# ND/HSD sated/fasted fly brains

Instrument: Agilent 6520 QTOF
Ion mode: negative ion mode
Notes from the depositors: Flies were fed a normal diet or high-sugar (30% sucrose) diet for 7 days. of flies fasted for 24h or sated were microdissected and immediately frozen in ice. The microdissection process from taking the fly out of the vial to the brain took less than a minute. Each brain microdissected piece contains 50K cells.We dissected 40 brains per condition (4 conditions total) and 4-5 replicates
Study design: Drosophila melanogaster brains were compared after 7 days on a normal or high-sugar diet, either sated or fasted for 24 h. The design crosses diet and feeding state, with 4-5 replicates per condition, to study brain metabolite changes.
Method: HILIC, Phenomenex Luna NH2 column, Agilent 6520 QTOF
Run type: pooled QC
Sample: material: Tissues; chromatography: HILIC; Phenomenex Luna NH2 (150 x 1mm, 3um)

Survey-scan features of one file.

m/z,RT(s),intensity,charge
227.200,69,8.9e2,-
249.029,71,8.8e2,-
233.045,72,1.6e3,-
364.887,72,9.2e2,-
150.934,72,6.7e2,-
209.069,73,8.6e2,-
435.085,73,7.9e2,-
254.901,74,7.8e2,-
129.089,74,6.9e2,-
196.900,75,7.6e2,-
174.956,76,1.6e3,-
156.949,76,1.3e3,-
1015.990,77,1.3e3,-
270.883,78,1.2e3,-
983.991,78,1.0e3,-
193.053,78,9.2e2,-
288.909,79,1.7e3,-
234.922,79,1.2e3,-
204.912,80,6.7e2,-
292.890,82,1.7e3,-
176.047,82,1.7e3,-
254.958,82,6.8e2,-
192.902,85,1.1e3,-
310.901,85,1.0e3,-
186.973,85,8.7e2,-
358.879,89,9.7e2,-
214.911,90,8.6e2,-
254.902,92,8.3e2,-
486.452,92,7.8e2,-
352.849,92,7.2e2,-
270.881,93,8.0e2,-
567.513,94,8.7e2,-
653.579,94,8.6e2,-
490.411,94,6.8e2,-
637.584,95,1.2e3,-
609.555,96,1.3e3,1
698.409,97,2.1e3,-
958.973,97,1.0e3,-
630.547,97,7.8e2,-
967.995,98,1.6e3,1
431.139,98,1.5e3,-
171.138,98,1.1e3,-
681.297,98,1.1e3,-
622.543,98,8.1e2,-
459.325,98,7.0e2,-
597.520,99,2.2e3,-
596.334,99,1.4e3,1
235.181,99,9.8e2,-
567.531,99,8.9e2,-
653.300,100,1.7e3,1
524.276,100,1.3e3,-
562.520,100,1.1e3,-
585.342,100,1.1e3,1
568.500,100,9.4e2,-
592.578,101,2.0e3,-
598.515,101,1.7e3,-
242.176,101,1.7e3,-
508.473,101,1.7e3,1
227.201,101,1.4e3,-
199.169,101,1.1e3,-
308.295,102,2.3e3,1
629.553,102,1.8e3,-
350.306,102,1.5e3,-
208.071,102,1.4e3,-
543.462,102,1.2e3,-
284.269,102,1.1e3,-
585.508,102,1.0e3,1
546.460,102,1.0e3,-
534.487,102,9.4e2,-
507.487,102,8.7e2,-
613.542,102,8.5e2,-
580.525,102,8.2e2,-
256.238,102,7.4e2,-
253.217,103,2.1e3,-
544.451,103,2.0e3,-
150.934,103,1.8e3,-
411.275,103,1.6e3,-
570.469,103,1.6e3,-
396.347,103,1.5e3,-
545.458,103,1.2e3,-
316.241,103,1.0e3,-
365.241,103,8.3e2,-
352.323,103,7.3e2,-
428.342,104,1.2e3,1
152.930,104,1.1e3,-
277.221,104,1.1e3,-
321.216,104,7.3e2,-
474.222,105,2.0e3,-
308.223,105,1.5e3,-
379.220,105,1.5e3,-
253.039,105,1.5e3,-
698.476,105,1.4e3,-
338.268,105,1.3e3,-
373.285,105,9.8e2,-
401.267,105,8.1e2,-
688.463,105,7.5e2,-
830.606,106,1.9e3,1
659.471,106,1.7e3,-
704.461,106,1.6e3,1
768.546,106,1.2e3,-
